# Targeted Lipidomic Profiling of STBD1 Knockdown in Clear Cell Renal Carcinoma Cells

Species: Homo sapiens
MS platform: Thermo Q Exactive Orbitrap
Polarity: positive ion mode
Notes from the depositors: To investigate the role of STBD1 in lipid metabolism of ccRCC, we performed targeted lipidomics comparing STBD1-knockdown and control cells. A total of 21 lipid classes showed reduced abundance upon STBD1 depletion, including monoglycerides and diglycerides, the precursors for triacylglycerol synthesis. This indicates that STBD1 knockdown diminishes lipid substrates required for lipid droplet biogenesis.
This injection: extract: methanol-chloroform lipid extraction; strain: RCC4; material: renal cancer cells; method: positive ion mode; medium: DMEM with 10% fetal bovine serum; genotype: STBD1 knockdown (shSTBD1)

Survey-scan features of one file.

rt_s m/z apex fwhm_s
466 1226.8080 1.2e5 10
466 896.5387 1.2e5 11
466 1248.7425 1.1e5 10
466 1247.7386 7.9e4 10
466 606.5433 5.3e4 7
466 879.6210 4.7e4 14
466 886.5101 4.4e4 10
466 206.1902 2.6e4 45
466 358.3678 2.3e4 44
468 797.5303 2.2e5 21
468 846.5247 1.0e5 11
468 793.5790 6.3e4 16
468 808.5100 5.7e4 15
468 887.5074 4.4e4 16
468 750.5361 4.1e4 22
468 857.6068 3.5e4 10
470 520.5091 3.3e5 7
470 758.5600 2.7e5 16
470 1006.6677 2.3e5 7
470 554.5874 1.1e5 7
470 538.5198 9.6e4 7
470 1181.7518 9.3e4 8
470 794.5088 8.5e4 15
470 1062.6329 8.4e4 7
470 1114.6474 7.5e4 7
470 686.5091 6.8e4 15
470 862.6240 6.7e4 7
470 756.4967 4.2e4 12
471 693.6005 3.6e5 8
471 675.5898 2.4e5 6
471 789.8037 7.4e4 65
471 835.5938 5.6e4 12
471 769.5558 5.4e4 11
471 255.1953 4.9e4 76
471 277.2160 4.8e4 31
471 250.9877 4.3e4 106
471 227.1276 4.2e4 31
471 318.3000 3.5e4 16
471 227.2002 3.1e4 21
471 237.2211 2.8e4 76
471 488.3009 2.5e4 15
471 385.3494 2.3e4 35
473 569.5413 5.3e5 8
473 854.5132 1.9e5 8
473 843.6813 1.6e5 8
473 714.5760 1.5e5 6
473 1506.0963 1.3e5 8
473 1528.0795 1.2e5 6
473 1550.0607 1.1e5 8
473 722.5545 9.3e4 10
473 829.6653 9.0e4 8
473 780.5116 7.6e4 10
473 773.6035 5.9e4 7
473 801.6351 5.6e4 6
473 540.5352 5.4e4 23
473 912.4710 4.0e4 6
473 610.5405 3.9e4 7
473 734.5681 3.6e4 13
473 502.3164 3.6e4 21
473 460.2692 3.5e4 18
473 312.2531 3.4e4 19
473 658.5100 3.4e4 36
473 990.4862 3.2e4 10
473 688.5248 3.1e4 21
473 276.1957 2.8e4 40
473 341.2682 2.6e4 18
473 776.5210 2.6e4 7
473 380.3369 2.5e4 27
473 309.2057 2.4e4 44
473 269.1743 2.3e4 13
475 738.5069 5.9e5 8
475 686.5565 2.1e5 7
475 346.3330 1.5e5 8
475 299.2580 1.4e5 8
475 668.5456 1.1e5 7
475 777.6118 1.0e5 7
475 763.5365 1.0e5 8
475 844.4835 9.7e4 8
475 760.4899 9.6e4 7
475 922.4990 8.2e4 10
475 724.5124 8.1e4 16
475 556.5297 7.6e4 8
475 848.4951 5.7e4 10
475 799.5950 5.6e4 8
475 428.3847 4.8e4 16
475 341.2321 4.6e4 24
475 299.2216 4.4e4 19
475 614.4841 4.3e4 60
475 293.2105 4.2e4 24
475 459.2490 4.0e4 29
475 821.5260 4.0e4 11
475 916.4823 3.9e4 11
475 298.2456 3.8e4 36
475 202.1073 2.8e4 23
475 563.5032 2.7e4 11
475 576.4178 2.7e4 6
475 768.4960 2.7e4 35
475 239.1638 2.5e4 37
475 330.2635 2.4e4 24
476 740.5642 3.9e5 6
476 928.5914 3.9e5 8
476 911.5650 3.0e5 8
476 933.5465 2.4e5 8
476 526.5196 2.0e5 8
476 955.5292 1.3e5 6
476 412.4147 1.1e5 6
476 718.5838 1.0e5 8
476 691.5741 1.0e5 10
476 270.2142 5.9e4 99
476 1253.8530 5.2e4 6
476 713.5571 4.6e4 8
476 841.6168 4.1e4 8
476 443.4206 3.1e4 19
476 571.4615 2.9e4 32
476 263.2366 2.8e4 27
476 471.4523 2.5e4 13
478 1215.7695 3.6e5 6
478 1210.8146 2.8e5 6
478 1231.7427 1.6e5 6
478 1237.8250 1.3e5 6
478 271.1901 2.6e4 26
479 551.5035 2.9e5 7
479 834.5236 6.0e4 11
479 813.5817 2.3e4 6
479 213.1120 2.3e4 45
481 808.4843 1.2e5 7
481 909.5467 8.6e4 7
481 662.5118 3.9e4 11
481 790.8068 3.9e4 40
483 752.5207 2.9e5 30
483 658.4786 1.2e5 6
484 636.4963 5.1e5 12
484 569.5979 2.3e5 6
486 775.5481 4.2e5 6
486 858.6002 3.8e5 12
486 786.5400 3.2e5 9
486 714.5081 2.3e5 7
486 282.2787 1.8e5 10
487 453.2286 3.6e5 12
487 615.5350 2.1e5 8
487 753.5236 1.7e5 22
489 719.5410 6.1e5 10
489 379.3542 5.5e5 6
489 858.5259 4.9e5 9
489 820.5853 4.4e5 16
489 676.5273 3.3e5 9
489 384.3466 1.5e5 11
490 651.5341 4.7e5 9
490 781.5567 4.7e5 10
490 690.5426 3.0e5 15
490 439.2130 2.7e5 14
492 739.7187 6.5e5 6
492 776.5796 3.9e5 7
492 716.5619 3.4e5 9
492 812.5429 2.0e5 16
492 702.5421 1.9e5 15
492 385.3467 1.9e5 17
492 395.4049 1.4e5 18
493 707.4763 5.7e5 6
493 1412.0674 4.7e5 6
493 383.3304 4.3e5 15
493 736.5130 1.6e5 7
493 907.5303 1.6e5 7
495 1048.6749 4.1e5 6
495 759.6217 3.4e5 7
495 931.5276 3.3e5 7
495 517.5319 3.2e5 6
495 295.2265 1.2e5 46
496 499.5212 6.7e5 6
496 935.5618 3.2e5 5
496 776.6049 2.7e5 9
496 828.6156 2.6e5 11
496 1438.0843 2.5e5 6
496 438.3789 1.1e5 37
498 751.5724 3.8e5 8
498 790.6074 2.0e5 12
498 1492.1752 1.8e5 6
498 742.0299 1.5e5 6
498 290.2688 1.2e5 9
499 510.4885 6.7e5 6
499 755.0379 3.9e5 9
499 1460.0681 2.4e5 8
499 503.1074 2.3e5 9
501 519.1391 4.8e5 6
501 1486.0832 4.8e5 8
501 739.6002 4.8e5 9
501 1464.1018 4.7e5 12
501 731.5542 4.2e5 9
501 812.4944 3.3e5 9
501 551.5036 2.6e5 8
501 784.5116 2.3e5 9
501 785.5139 1.9e5 6
501 839.5146 1.8e5 15
501 281.0509 1.7e5 6
501 890.5116 1.4e5 9
501 482.4052 1.2e5 32
501 352.1084 1.1e5 8
501 711.5176 1.1e5 6
501 789.8046 9.5e4 11
502 466.5349 5.8e5 8
502 629.5505 3.8e5 8
502 1120.3084 1.6e5 6
502 786.5069 1.2e5 6
504 884.6170 3.8e5 11
504 814.5730 2.8e5 14
504 820.5258 2.8e5 8
504 1512.0985 2.6e5 8
504 815.5764 2.4e5 8
504 678.5429 2.2e5 11
504 1536.0941 1.6e5 6
504 866.6276 1.6e5 8
505 687.5586 4.9e5 6
505 1514.1159 3.1e5 9
505 707.8532 2.6e5 7
505 768.0452 2.2e5 21
505 581.4930 1.9e5 6
505 872.5386 1.6e5 6
505 708.5129 1.6e5 6
505 687.1832 1.5e5 6
505 793.0535 1.2e5 8
505 767.4790 1.2e5 6
507 812.5492 5.4e5 17
507 1490.1165 3.8e5 15
507 1541.1337 2.2e5 12
507 846.5413 1.7e5 17
507 1503.0592 1.7e5 9
507 391.2839 1.1e5 31
507 255.2313 9.0e4 14
507 482.2665 7.7e4 6
508 860.5413 1.8e5 6
508 664.4913 1.6e5 6
508 910.6323 1.4e5 12
508 663.4537 1.1e5 12
508 838.7942 1.0e5 6
508 256.2630 7.9e4 31
508 227.1273 7.8e4 20
510 1530.1371 5.4e5 6
510 1505.1210 2.0e5 6
510 1562.1110 1.5e5 10
510 757.5135 1.2e5 7
511 886.6230 6.4e5 7
511 762.5810 2.8e5 15
511 758.5137 2.6e5 18
511 743.5776 2.0e5 17
511 1566.1463 1.8e5 15
511 785.9954 1.6e5 11
511 730.1707 1.6e5 4
511 898.5541 1.5e5 20
511 778.5741 1.1e5 10
511 787.0525 1.0e5 11
511 614.4838 7.9e4 20
511 817.6264 7.9e4 17
513 1516.1319 3.1e5 12
513 492.5499 2.5e5 7
513 736.5855 1.9e5 9
513 1463.1517 1.8e5 7
513 816.6233 7.2e4 17
514 795.5591 3.0e5 7
514 1485.1380 2.2e5 9
514 1459.1179 1.1e5 6
514 424.3630 8.4e4 18
516 1538.1151 3.6e5 9
516 861.6195 3.4e5 14
516 838.5124 2.6e5 18
516 781.0528 2.4e5 14
516 810.5288 2.1e5 14
516 811.5307 2.1e5 15
516 1159.8349 1.9e5 9
516 840.5109 1.4e5 12
516 916.5276 1.0e5 11
516 314.2685 9.7e4 31
516 452.3942 8.6e4 14
516 496.4208 6.7e4 14
516 286.2373 6.3e4 15
517 865.5291 1.6e5 12
517 712.4896 1.1e5 9
517 290.2685 1.1e5 18
517 832.5085 9.7e4 9
517 698.5122 7.3e4 11
517 819.0704 5.9e4 11
519 816.5892 5.5e5 11
519 562.5175 1.4e5 6
519 746.5093 1.4e5 8
519 556.4418 7.6e4 21
519 271.2261 7.3e4 14
519 311.2210 7.2e4 14
519 267.1951 6.4e4 12
519 704.5282 5.1e4 9
519 223.1688 4.8e4 9
520 911.5631 6.2e5 8
520 820.5853 3.5e5 9
520 591.5350 3.5e5 11
520 842.6277 3.2e5 8
520 1078.6546 2.4e5 8
520 933.5450 1.6e5 8
520 1564.1295 1.6e5 16
520 842.5689 1.6e5 8
520 1542.1448 1.6e5 21
520 864.6098 1.5e5 6
520 1590.1433 1.0e5 9
520 868.5870 7.8e4 8
520 269.2470 5.7e4 12
522 822.5419 6.4e5 9
522 739.5724 3.6e5 9
522 794.0608 2.7e5 9
522 617.5505 1.9e5 9
522 846.6010 1.4e5 11
522 882.5981 1.3e5 16
522 752.5546 4.9e4 9
524 874.5544 5.8e5 9
524 339.2892 3.6e5 18
524 738.5048 2.9e5 8
524 807.0684 2.2e5 8
524 417.1590 2.1e5 6
524 864.5254 2.0e5 9
524 891.5444 1.4e5 8
524 866.5285 1.3e5 11
524 352.1080 1.1e5 16
524 575.5030 9.9e4 8
524 811.9608 9.1e4 6
524 708.2647 6.9e4 6
524 761.4894 6.1e4 6
524 757.5521 6.0e4 8
525 712.5250 5.3e5 8
525 512.5039 3.4e5 8
525 341.3048 3.3e5 23
525 818.5678 1.7e5 12
525 625.5194 1.6e5 8
525 899.5598 8.0e4 12
525 1594.0815 7.5e4 6
525 760.4874 7.3e4 6
525 241.1793 4.3e4 12
527 519.4623 9.3e4 6
528 840.5845 2.0e5 18
530 776.0981 6.6e5 10
531 1511.1737 4.0e5 7
531 811.6663 2.2e5 15
531 1563.2043 1.9e5 10
533 751.6007 6.8e5 9
533 860.6169 6.8e5 12
533 1523.1108 4.7e5 6
533 1148.8798 3.8e5 9
533 848.6158 2.6e5 17
533 1445.1625 1.9e5 9
533 235.2051 8.7e4 24
534 569.5040 6.5e5 9
534 618.6521 5.9e5 7
534 632.6689 5.4e5 7
534 575.5857 4.9e5 9
534 886.6320 2.2e5 13
534 1495.1455 2.1e5 12
534 279.2316 1.6e5 76
534 526.4314 1.2e5 67
534 239.1484 1.1e5 17
536 506.4931 6.5e5 4
536 524.5033 3.8e5 4
536 612.5922 3.6e5 6
536 1564.2100 1.9e5 10
536 591.5350 1.7e5 7
537 796.5277 3.6e5 7
537 836.5419 2.6e5 12
538 655.5667 6.2e5 6
538 915.5944 3.1e5 4
538 764.5212 2.2e5 9
538 833.5531 1.6e5 15
538 831.5711 1.3e5 8
538 1526.1946 1.0e5 6
540 889.5802 4.5e5 6
540 906.6070 4.5e5 6
540 911.5637 4.3e5 6
540 738.5407 2.8e5 20
540 932.6218 1.9e5 7
540 804.5896 1.5e5 14
540 818.5682 1.3e5 9
540 536.5034 9.9e4 8
540 818.5091 9.8e4 10
542 822.6004 5.5e5 9
542 736.5279 3.2e5 9
542 785.0814 1.1e5 8
542 1541.1249 8.4e4 6
542 735.3326 7.6e4 10
542 786.5018 6.5e4 8
542 853.5310 6.4e4 10
542 338.0924 3.9e4 16
543 810.5397 1.6e5 11
543 625.5199 1.2e5 6
543 1563.1080 9.9e4 8
543 848.5570 9.7e4 13
543 255.1951 5.9e4 25
543 228.1955 5.0e4 19
543 879.5440 4.9e4 10
543 728.5749 3.9e4 13
545 579.5353 6.4e5 6
545 788.5192 4.9e5 8
545 862.5524 2.8e5 11
545 810.5045 1.9e5 6
545 839.5661 1.6e5 6
545 617.5509 1.5e5 5
545 648.4961 1.1e5 6
545 900.5703 1.0e5 12
